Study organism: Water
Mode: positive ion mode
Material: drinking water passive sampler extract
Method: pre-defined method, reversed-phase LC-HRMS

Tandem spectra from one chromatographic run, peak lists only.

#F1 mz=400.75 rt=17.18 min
Dominant (above 50% of base peak): 283.2629. Major (15-50%): 164.9168, 164.9204, 164.9240, 164.9276, 186.9100, 283.2511, 283.2700, 283.2747, 284.2655, 311.2931, 385.2276, 385.2386, 394.3319, 399.1693, 399.1749. Minor (4-15%): 180.8907, 180.8963, 288.8590, 372.3514, 381.2538, 399.1805.

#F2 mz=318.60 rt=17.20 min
Dominant (above 50% of base peak): 98.9818, 161.0939, 164.9204, 186.9081, 312.3194, 312.3640. Major (15-50%): 77.0369, 98.9860, 135.0403, 135.0452, 152.0607, 153.0699, 154.1242, 161.0975, 215.0245, 251.0445, 311.2932, 312.3243, 312.3566, 312.3715, 313.3672, 314.2774.

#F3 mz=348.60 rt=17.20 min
Dominant (above 50% of base peak): 210.1084, 210.1125. Major (15-50%): 98.9791, 98.9832, 98.9874, 164.9132, 164.9168, 164.9222, 164.9258, 192.0967, 203.0468, 203.0528, 203.0568, 211.1107, 266.9978, 310.3428, 310.3477, 326.9605, 327.0722, 327.0773, 335.2212, 337.2289.

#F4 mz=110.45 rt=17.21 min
Dominant (above 50% of base peak): 58.0641. Major (15-50%): 59.0718, 62.9274. Minor (4-15%): 51.0220, 53.0369, 55.0534, 64.9252, 65.0372, 66.0316, 67.0530, 67.0553, 69.0413, 77.0369, 79.0521, 80.9720, 91.0524, 93.0430, 103.9533. Trace (below 4%): 57.0332, 66.0350, 69.0681, 81.0681.

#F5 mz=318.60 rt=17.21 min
Dominant (above 50% of base peak): 57.0672, 98.9805, 135.0403, 154.1172, 154.1242, 161.0904, 186.9119, 312.3591. Major (15-50%): 109.0994, 152.0573, 153.0664, 164.9150, 171.1436, 180.8888, 215.0224, 251.0445, 311.1619, 311.2906, 312.3194, 313.2330, 313.3597, 314.2848.

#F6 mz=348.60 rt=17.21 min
Dominant (above 50% of base peak): 210.1084, 210.1125. Major (15-50%): 57.0682, 97.0971, 98.9818, 164.9186, 164.9240, 186.9138, 192.0967, 192.1006, 203.0488, 211.1087, 211.1148, 310.3428, 310.3477, 310.3527, 326.9681, 326.9732, 327.0748, 327.0798, 328.0758, 335.2289.

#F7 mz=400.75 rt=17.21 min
Dominant (above 50% of base peak): 164.9186, 283.2582, 283.2653. Major (15-50%): 164.9240, 186.9100, 283.2771, 284.2679, 311.2931, 327.0697, 389.2305, 399.1750, 399.1834. Minor (4-15%): 180.8945, 184.8850, 186.9138, 326.9707, 391.2965, 394.3236, 395.2329, 395.2385, 395.2440, 399.1665.

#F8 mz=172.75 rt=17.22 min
Dominant (above 50% of base peak): 55.0523, 67.0530, 91.0524. Major (15-50%): 57.0672, 62.9274, 70.0621, 77.0344, 77.0369, 79.0533, 81.0681, 81.0706, 105.0670, 107.0476, 109.0980, 121.0631, 132.1005, 135.0403, 135.0436, 145.0630, 146.0708, 146.0742, 161.0939.

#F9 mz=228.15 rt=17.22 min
Dominant (above 50% of base peak): 55.0534, 57.0672, 57.0693, 77.0381, 79.0508, 79.0533, 91.0538, 93.0674, 93.0701, 95.0825, 105.0684, 121.0631, 121.0662, 161.0939. Major (15-50%): 81.0681, 119.0819, 119.0849, 121.0987, 146.0691, 185.0950, 203.1048, 215.1254.

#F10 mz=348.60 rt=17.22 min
Dominant (above 50% of base peak): 210.1064, 210.1104. Major (15-50%): 57.0693, 98.9791, 98.9818, 107.0839, 154.1190, 164.9168, 164.9204, 192.0947, 192.1006, 203.0508, 203.0548, 210.1226, 310.3428, 310.3477, 310.3551, 326.9631, 326.9758, 327.0748, 327.0798, 330.3351.

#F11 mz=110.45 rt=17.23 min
Dominant (above 50% of base peak): 58.0640. Major (15-50%): 59.0707, 62.9273. Minor (4-15%): 51.0219, 55.0523, 55.0554, 64.9240, 64.9263, 65.0372, 66.0304, 66.0327, 67.0530, 69.0424, 77.0368, 79.0521, 80.9695, 80.9720, 91.0524, 93.0416, 93.0457, 103.9562. Trace (below 4%): 69.0669.

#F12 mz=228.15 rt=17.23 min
Dominant (above 50% of base peak): 55.0523, 57.0682, 67.0530, 77.0368, 77.0393, 91.0497, 91.0524, 93.0660, 93.0687, 105.0641, 105.0669, 119.0803, 121.0615, 121.0646, 133.0979, 146.0707, 161.0939, 203.1068. Major (15-50%): 79.0533, 81.0680, 107.0475, 142.0757.

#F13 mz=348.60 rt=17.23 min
Dominant (above 50% of base peak): 210.1103. Major (15-50%): 57.0692, 98.9818, 164.9150, 164.9186, 164.9204, 192.0966, 192.1024, 203.0488, 203.0527, 203.0567, 211.1106, 326.9655, 327.0746. Minor (4-15%): 81.0667, 109.0994, 186.9138, 310.3426, 310.3501, 330.3349, 336.2550, 339.1883.

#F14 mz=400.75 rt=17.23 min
Dominant (above 50% of base peak): 283.2604. Major (15-50%): 164.9113, 164.9186, 164.9258, 284.2607, 284.2678, 310.3105, 327.0746, 327.0797, 373.2675, 390.2945, 399.1748. Minor (4-15%): 180.8925, 180.8963, 186.9080, 311.2905, 324.3233, 372.3432, 385.2303, 394.3262, 395.2523, 395.2746.

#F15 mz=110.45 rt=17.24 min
Dominant (above 50% of base peak): 58.0640. Major (15-50%): 59.0718, 62.9273, 80.9720. Minor (4-15%): 51.0209, 55.0523, 62.9596, 64.9263, 65.0372, 66.0327, 67.0518, 67.0541, 69.0424, 77.0368, 79.0533, 91.0524, 93.0430, 93.0484. Trace (below 4%): 69.0669, 69.0692, 80.0462, 98.9804.

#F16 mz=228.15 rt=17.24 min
Dominant (above 50% of base peak): 55.0523, 57.0682, 77.0356, 79.0521, 81.0680, 91.0524, 93.0660, 93.0687, 95.0838, 105.0669, 119.0849, 161.0939. Major (15-50%): 67.0518, 83.0492, 91.0551, 107.0475, 111.0435, 121.0615, 133.1027, 146.0707, 161.0974, 215.1232.

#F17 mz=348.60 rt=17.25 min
Dominant (above 50% of base peak): 210.1063, 210.1103. Major (15-50%): 98.9790, 98.9818, 98.9846, 164.9132, 164.9186, 164.9222, 164.9276, 192.0966, 203.0488, 327.0822. Minor (4-15%): 58.0651, 73.0461, 192.1044, 211.1066, 326.9604, 327.0721, 330.3298, 330.3349, 331.2030, 334.2296.

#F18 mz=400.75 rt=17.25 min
Dominant (above 50% of base peak): 283.2628. Major (15-50%): 164.9186, 180.8982, 283.2723, 284.2631, 284.2702, 385.2303. Minor (4-15%): 80.9467, 89.0581, 164.9294, 180.8906, 186.9099, 284.2749, 306.8507, 310.3105, 311.2930, 327.0772, 372.3459, 385.2386, 395.2439, 395.2718, 399.1748.

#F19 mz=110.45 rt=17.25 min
Dominant (above 50% of base peak): 58.0640. Major (15-50%): 59.0718, 62.9273. Minor (4-15%): 51.0209, 55.0523, 64.9251, 64.9274, 65.0372, 66.0338, 67.0495, 67.0530, 69.0424, 69.0447, 77.0356, 77.0381, 79.0533, 80.9707, 80.9733, 91.0524, 91.0551, 93.0443, 103.9533.

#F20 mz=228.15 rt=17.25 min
Dominant (above 50% of base peak): 55.0523, 55.0544, 57.0682, 69.0681, 77.0344, 77.0368, 79.0521, 91.0510, 91.0537, 93.0660, 105.0669, 107.0475, 155.0684, 161.0957, 165.0520, 215.1253. Major (15-50%): 67.0530, 98.9818, 111.0435, 119.0849, 121.0646, 145.0630.

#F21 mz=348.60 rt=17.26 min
Dominant (above 50% of base peak): 210.1063, 210.1104. Major (15-50%): 73.0473, 98.9818, 98.9860, 119.0803, 164.9168, 164.9276, 192.0947, 203.0508, 203.0568, 210.1185, 211.1106, 326.9604, 326.9655, 327.0746, 327.0822, 335.2133. Minor (4-15%): 192.1024, 327.0873, 330.3349, 334.2348.

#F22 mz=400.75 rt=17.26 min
Dominant (above 50% of base peak): 283.2605. Major (15-50%): 164.9114, 164.9186, 164.9240, 164.9294, 180.8925, 283.2487, 284.2607, 284.2655, 311.3004, 327.0721, 327.0772, 372.3459, 399.1748. Minor (4-15%): 109.0994, 184.8830, 306.8458, 306.8507, 373.2323, 385.2248, 385.2331, 391.2825.

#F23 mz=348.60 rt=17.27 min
Dominant (above 50% of base peak): 98.9818, 210.1063, 210.1104. Major (15-50%): 73.0437, 98.9790, 164.9132, 164.9186, 164.9204, 164.9240, 185.0396, 186.9138, 192.0927, 192.0985, 203.0508, 211.1127, 327.0797, 330.3401. Minor (4-15%): 57.0682, 186.9080, 327.0721, 327.0848, 332.3281.

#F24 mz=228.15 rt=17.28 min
Dominant (above 50% of base peak): 55.0533, 57.0693, 69.0681, 77.0356, 77.0393, 79.0521, 81.0693, 91.0510, 91.0537, 93.0687. Major (15-50%): 57.0661, 58.0640, 83.0467, 83.0492, 95.0811, 105.0669, 105.0698, 107.0461, 121.0615, 145.0968, 215.1212, 215.1253.

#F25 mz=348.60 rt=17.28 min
Dominant (above 50% of base peak): 210.1042, 210.1083. Major (15-50%): 98.9832, 164.9204, 164.9240, 164.9276, 192.0947, 192.0985, 203.0468, 203.0527, 210.0981, 211.1147, 310.3501, 326.9579, 326.9655, 326.9731, 327.0695, 327.0746, 327.9689, 330.3375, 332.3281, 332.3357.

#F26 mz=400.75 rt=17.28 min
Dominant (above 50% of base peak): 283.2628. Major (15-50%): 164.9150, 164.9204, 164.9258, 164.9294, 186.9080, 186.9118, 283.2534, 284.2631, 284.2679, 373.2594, 399.1776. Minor (4-15%): 180.8925, 284.2584, 284.2726, 372.3405, 372.3487, 373.2729, 385.2331, 394.3179, 395.2635, 395.2718.

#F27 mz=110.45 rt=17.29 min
Dominant (above 50% of base peak): 58.0640. Major (15-50%): 55.0533, 59.0718, 62.9273. Minor (4-15%): 51.0219, 64.9251, 65.0360, 65.0383, 66.0327, 67.0507, 67.0530, 69.0424, 77.0356, 79.0521, 80.9720, 91.0524, 93.0430. Trace (below 4%): 64.9297, 69.0669, 69.0692, 86.0945, 103.9519.

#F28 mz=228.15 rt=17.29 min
Dominant (above 50% of base peak): 55.0533, 57.0682, 77.0368, 79.0508, 79.0533, 81.0680, 91.0510, 91.0564, 93.0674, 105.0698, 119.0834. Major (15-50%): 67.0507, 67.0530, 71.0834, 83.0492, 95.0838, 107.0475, 131.0811, 155.0719, 165.0502, 176.0616, 215.1212.

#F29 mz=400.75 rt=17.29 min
Dominant (above 50% of base peak): 164.9168, 283.2652, 283.2699. Major (15-50%): 164.9276, 180.8906, 283.2770, 284.2631, 327.0721, 327.0772, 385.2276, 399.1748, 399.1832. Minor (4-15%): 57.0693, 133.0833, 186.9080, 311.2856, 311.2930, 327.0822, 372.3378, 373.2675, 394.3262, 395.2746.

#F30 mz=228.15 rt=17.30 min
Dominant (above 50% of base peak): 55.0534, 57.0671, 57.0693, 67.0530, 77.0369, 79.0521, 91.0524, 93.0660, 93.0687, 105.0684, 119.0834. Major (15-50%): 58.0641, 69.0692, 81.0668, 81.0693, 95.0839, 105.0655, 107.0447, 111.0405, 121.0647, 165.0538, 191.0028.
